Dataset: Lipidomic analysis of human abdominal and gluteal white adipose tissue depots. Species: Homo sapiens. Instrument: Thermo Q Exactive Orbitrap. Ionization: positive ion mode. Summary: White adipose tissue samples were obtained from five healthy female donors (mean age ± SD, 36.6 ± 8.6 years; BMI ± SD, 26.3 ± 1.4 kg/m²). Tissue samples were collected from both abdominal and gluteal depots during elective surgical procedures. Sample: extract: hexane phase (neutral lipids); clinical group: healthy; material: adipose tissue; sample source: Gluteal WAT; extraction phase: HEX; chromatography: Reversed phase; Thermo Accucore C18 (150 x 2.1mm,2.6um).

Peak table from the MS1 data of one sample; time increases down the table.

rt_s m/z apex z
299 466.4114 8.7e4 -
299 549.0636 8.3e4 -
299 377.2695 5.8e4 -
299 265.2167 5.6e4 -
301 681.9972 9.9e5 -
301 533.7193 2.3e5 3
301 791.5613 2.3e5 2
301 458.4214 1.9e5 -
301 431.3844 1.2e5 -
301 476.3078 8.6e4 -
301 584.5259 6.8e4 -
304 659.9842 1.2e6 2
304 769.5480 3.7e5 2
304 638.9744 1.9e5 -
304 519.0437 1.9e5 -
304 395.3890 1.5e5 -
304 788.6104 1.3e5 -
304 412.4157 1.2e5 -
304 490.3755 8.6e4 -
304 764.6408 7.4e4 -
304 778.6557 7.0e4 -
304 280.8906 7.0e4 -
304 337.2167 6.6e4 -
304 431.8588 6.4e4 -
304 342.3736 6.4e4 -
307 594.4465 6.0e5 -
307 747.5351 5.4e5 2
307 504.3682 1.6e5 -
307 744.5845 1.4e5 -
307 700.5579 1.3e5 -
307 519.7127 1.0e5 -
307 1168.8520 9.0e4 -
307 652.5523 6.3e4 -
307 675.5168 5.8e4 -
310 725.5218 7.7e5 2
310 628.1958 6.6e5 1
310 616.9610 1.9e5 -
310 317.3055 1.5e5 -
310 578.0802 1.0e5 -
310 373.9004 9.5e4 -
312 703.5088 1.0e6 2
312 340.3943 4.4e5 1
312 656.5313 1.2e5 -
312 727.0264 1.1e5 -
312 257.1904 6.8e4 -
312 432.2414 5.7e4 -
315 593.9450 1.4e6 1
315 681.4956 1.3e6 -
315 444.4419 2.3e5 1
315 1124.8260 1.4e5 -
315 378.3584 8.2e4 -
318 683.0006 1.5e5 -
318 759.5702 1.1e5 -
318 710.5940 7.5e4 -
318 750.6253 6.4e4 -
320 310.3109 3.4e5 -
320 565.4060 1.3e5 -
320 612.5048 1.2e5 -
320 518.4062 1.1e5 -
320 363.8711 6.4e4 -
320 353.3421 6.3e4 -
323 637.9711 1.3e6 -
323 328.3214 2.1e5 -
323 602.4280 8.2e4 -
323 288.2538 7.7e4 -
323 670.5631 6.9e4 -
326 616.4599 5.6e5 -
326 1037.7772 1.4e5 -
326 568.4790 1.1e5 -
326 294.2069 6.3e4 -
326 994.7533 6.3e4 -
326 488.3594 6.2e4 -
326 698.5942 6.0e4 -
328 955.5918 1.5e6 -
328 992.7468 3.0e5 -
328 524.4531 1.2e5 -
331 505.3908 1.4e6 2
331 279.1596 1.4e6 1
331 803.5443 7.5e5 1
331 454.2936 5.9e5 1
331 474.3799 1.6e5 -
331 473.3250 1.4e5 -
331 798.5920 1.4e5 -
331 480.3692 1.2e5 -
331 688.4990 8.9e4 -
331 628.5000 7.9e4 -
331 499.0799 6.4e4 -
334 483.3778 9.2e5 2
334 422.3271 7.0e5 1
334 540.4271 4.6e5 -
334 948.7207 3.3e5 1
334 461.8660 2.8e5 2
334 480.4269 1.7e5 -
334 845.6130 1.7e5 -
334 840.6566 1.4e5 -
334 261.1490 1.4e5 -
334 391.2642 1.3e5 -
334 481.2562 1.2e5 -
334 550.9216 1.2e5 -
334 521.3830 8.7e4 -
334 507.3675 8.4e4 -
336 904.6944 5.0e5 1
336 450.3587 2.9e5 1
336 352.2465 2.2e5 -
336 1080.7997 1.8e5 1
336 458.4213 1.7e5 -
336 572.9347 1.6e5 -
336 659.2882 1.1e5 -
336 294.2410 9.3e4 -
336 774.6229 8.3e4 -
336 365.2781 8.0e4 -
336 370.1289 7.9e4 -
339 554.4791 5.7e5 1
339 1036.7735 2.6e5 -
339 510.4528 2.5e5 -
339 436.4000 2.1e5 -
339 379.2529 2.0e5 -
339 504.3893 1.2e5 -
339 432.3327 7.7e4 -
339 838.7497 6.2e4 -
342 783.5755 1.0e6 1
342 288.9225 5.7e5 -
342 816.6419 5.5e5 1
342 860.6682 5.3e5 1
342 430.3900 4.0e5 -
342 346.8808 1.1e5 -
342 507.1387 8.2e4 -
342 390.3226 7.9e4 -
342 479.3354 7.5e4 -
342 298.2461 6.9e4 -
342 655.5712 6.4e4 -
344 451.3194 2.3e5 -
344 993.7501 2.0e5 -
344 506.8950 8.3e4 -
344 520.3339 7.8e4 -
344 465.3196 6.7e4 -
344 754.6558 6.1e4 -
347 478.1792 2.6e5 1
350 824.6624 2.9e5 1
350 829.6178 2.7e5 1
350 392.3740 2.3e5 -
350 484.3810 2.2e5 -
350 298.3110 1.6e5 -
350 386.4000 1.4e5 -
350 371.1018 1.2e5 -
350 375.3473 1.1e5 -
350 405.3011 8.1e4 -
350 852.6928 7.4e4 -
352 461.3643 5.2e5 -
352 932.6266 4.5e5 1
352 937.5814 2.4e5 -
352 729.5926 1.9e5 -
352 255.1960 5.6e4 -
355 772.6158 5.0e5 1
355 685.5662 1.8e5 -
355 427.2831 9.7e4 -
358 253.1803 7.0e4 -
358 270.3161 6.6e4 -
358 283.2272 6.5e4 -
358 750.6261 6.3e4 -
358 274.2745 5.7e4 -
360 338.3422 8.2e5 1
360 728.5892 4.6e5 -
360 640.5366 3.7e5 -
360 331.3210 1.5e5 -
360 419.3312 9.3e4 -
360 322.1867 6.2e4 -
363 504.3612 1.5e6 1
363 459.3031 1.0e6 1
363 684.5628 4.7e5 -
363 490.3457 1.8e5 -
363 519.3605 1.5e5 -
363 538.1460 1.0e5 -
363 308.2802 7.6e4 -
363 332.2802 6.2e4 -
363 317.1156 5.7e4 -
366 702.2149 7.5e5 1
366 481.2851 5.1e5 1
366 497.2591 1.7e5 -
366 364.3581 1.6e5 -
368 457.2725 5.4e5 1
368 641.5399 1.6e5 -
371 442.3020 7.4e5 1
371 454.4629 9.4e4 -
371 372.0667 6.8e4 -
371 670.5631 6.1e4 -
373 441.8882 9.0e4 -
373 437.4363 8.0e4 -
373 422.8824 6.8e4 -
373 520.3642 6.0e4 -
373 280.8909 5.9e4 -
376 376.3151 8.8e5 2
376 751.6213 4.0e5 1
376 596.5107 3.9e5 1
376 354.3010 2.8e5 2
376 546.4374 8.2e4 -
376 739.6291 6.5e4 -
379 464.3748 1.3e6 1
379 801.5541 4.0e5 -
379 822.4831 2.5e5 -
379 683.3681 8.1e4 -
379 513.4192 5.3e4 -
381 432.3009 5.5e5 -
381 565.4057 4.9e5 1
381 470.3513 5.7e4 -
384 552.4845 3.8e5 1
384 385.2464 3.4e5 -
384 324.3267 1.4e5 -
384 552.3935 7.7e4 -
384 499.0801 6.9e4 -
384 644.4946 6.4e4 -
384 510.3919 5.9e4 -
384 321.2409 5.5e4 -
387 423.3270 3.4e5 -
387 656.5102 1.1e5 -
387 257.1000 9.8e4 -
387 551.3934 8.9e4 -
387 293.1746 7.8e4 -
387 341.2694 6.4e4 -
387 906.8460 5.4e4 -
389 525.3115 1.4e6 1
389 450.3377 1.0e6 1
389 472.3196 5.9e5 -
389 460.3646 1.4e5 -
389 411.1198 7.8e4 -
389 407.3142 7.8e4 -
389 399.3478 6.8e4 -
389 503.8876 6.6e4 -
389 432.3328 6.4e4 -
389 754.6551 5.5e4 -
392 453.3259 9.5e4 -
392 269.2481 8.0e4 -
392 296.2308 6.6e4 -
395 508.4584 3.2e5 1
395 422.3426 1.5e5 -
395 492.3650 6.0e4 -
397 294.2410 1.1e5 -
397 511.3235 6.9e4 -
400 447.3842 7.0e5 1
400 490.4024 3.5e5 -
400 659.2881 1.4e5 -
400 488.3591 7.5e4 -
400 322.2723 7.2e4 -
400 443.8332 5.8e4 -
400 260.1577 5.0e4 -
403 502.4113 3.2e5 1
403 266.1733 2.3e5 -
403 259.1330 9.4e4 -
403 989.7646 9.0e4 -
403 464.8957 8.7e4 -
403 288.2539 8.2e4 -
403 507.1391 8.0e4 -
403 327.3457 7.9e4 -
403 624.8480 6.6e4 -
403 652.5531 6.2e4 -
403 273.1854 6.2e4 -
405 565.4064 1.4e5 -
405 400.4158 9.6e4 -
405 371.3274 7.6e4 -
405 252.1577 5.5e4 -
408 478.3901 1.0e6 1
408 338.3423 6.4e5 1
408 360.3249 1.5e5 -
408 972.7569 9.2e4 -
408 615.4883 6.7e4 -
408 780.6709 6.1e4 -
411 327.2535 8.2e5 1
411 446.3167 3.7e5 -
411 471.2882 3.5e5 1
411 561.3391 1.0e5 -
411 426.3950 8.1e4 -
413 552.1980 1.1e6 1
413 509.3253 1.0e6 1
413 334.8762 1.0e5 -
413 251.0006 6.3e4 -
416 464.4321 3.8e5 1
416 485.3612 1.9e5 -
416 463.3794 1.3e5 -
416 508.3679 1.1e5 -
416 645.4685 7.7e4 -
416 404.3013 7.2e4 -
416 750.6256 6.2e4 -
416 280.2358 5.7e4 -
419 326.3424 3.0e5 -
419 467.3145 1.4e5 -
419 371.1019 1.2e5 -
419 491.1128 5.3e4 -
419 270.3159 5.1e4 -
421 776.2337 7.2e5 1
421 365.2781 9.6e4 -
421 966.7982 8.6e4 -
421 448.2929 8.3e4 -
421 295.2121 5.3e4 -
424 687.4157 3.9e5 -
424 710.4919 3.7e5 1
424 340.3581 1.7e5 -
424 445.3325 1.7e5 -
424 971.7531 1.6e5 -
424 969.7384 1.5e5 1
424 964.7827 1.3e5 1
424 612.1650 1.2e5 -
424 326.2330 8.6e4 -
424 298.2463 6.8e4 -
424 332.2801 5.6e4 -
424 730.5230 5.2e4 -
427 568.4586 5.5e5 -
427 370.2955 5.8e4 -
429 420.4056 3.4e5 1
429 907.7783 6.6e4 -
429 651.8669 6.4e4 -
429 504.3210 6.3e4 -
429 579.9295 6.1e4 -
432 403.3787 1.3e5 -
432 554.4188 7.4e4 -
432 476.3088 7.3e4 -
432 529.3881 6.7e4 -
432 748.0363 6.0e4 -
435 510.3567 3.8e5 1
435 910.7152 9.7e4 1
435 443.8333 7.3e4 -
435 778.6565 7.3e4 -
435 300.2174 7.1e4 -
435 391.8300 7.0e4 -
435 363.3113 6.1e4 -
435 259.9160 5.7e4 -
437 469.2948 1.7e5 -
437 469.3575 1.4e5 -
437 536.4331 1.1e5 -
437 447.3738 1.1e5 -
437 572.4352 6.8e4 -
437 516.3912 5.9e4 -
437 513.4195 5.1e4 -
440 537.3141 1.1e6 1
440 582.3718 7.6e5 -
440 554.3404 4.3e5 -
440 559.2955 4.3e5 -
440 859.6071 2.3e5 -
440 289.1803 1.5e5 -
440 931.6436 1.0e5 -
440 829.5458 7.2e4 -
440 509.8761 5.7e4 -
443 915.6694 1.1e6 1
443 366.3736 4.4e5 -
443 376.3791 1.7e5 -
443 359.3526 1.6e5 -
443 469.3025 1.1e5 -
443 492.3675 1.1e5 -
443 496.5099 8.3e4 -
443 550.4194 7.9e4 -
443 644.4938 7.0e4 -
443 257.1366 6.5e4 -
443 281.2117 6.4e4 -
443 412.8537 5.6e4 -
445 317.8860 1.3e5 -
445 514.4097 7.1e4 -
448 915.7069 4.5e5 1
448 414.4314 3.3e5 1
448 268.1994 6.2e4 -
450 448.3918 8.0e5 1
450 431.3529 7.7e5 -
450 561.3194 6.5e4 -
450 750.6258 6.2e4 -
453 427.3793 3.5e5 1
453 444.4060 2.1e5 -
453 306.8523 1.7e5 -
453 472.4375 1.6e5 -
453 696.4762 1.6e5 -
453 556.3651 1.5e5 1
453 724.6101 1.1e5 -
453 390.3224 7.1e4 -
453 878.7459 6.6e4 -
453 572.4892 5.6e4 -
453 504.3217 5.4e4 -
456 649.4027 5.2e5 -
456 425.3636 4.4e5 1
456 492.4429 1.1e5 -
456 966.7980 9.8e4 -
456 616.4603 7.6e4 -
456 754.6553 6.3e4 -
456 780.6717 5.8e4 -
456 341.2693 5.6e4 -
458 506.4217 1.3e6 1
458 915.6691 7.7e5 1
458 307.1909 4.4e5 -
458 447.3154 1.7e5 -
458 929.6846 1.7e5 -
458 447.3219 1.6e5 -
458 520.4370 1.5e5 -
458 505.3528 9.1e4 -
458 726.6249 7.2e4 -
458 704.5131 6.7e4 -
461 470.4210 1.6e5 -
464 463.3202 8.8e4 -
464 443.3533 6.6e4 -
466 499.3196 6.8e5 1
466 457.2735 1.3e5 -
466 517.9033 7.4e4 -
466 682.4986 6.7e4 -
466 322.1866 5.6e4 -
469 660.4870 6.8e4 -
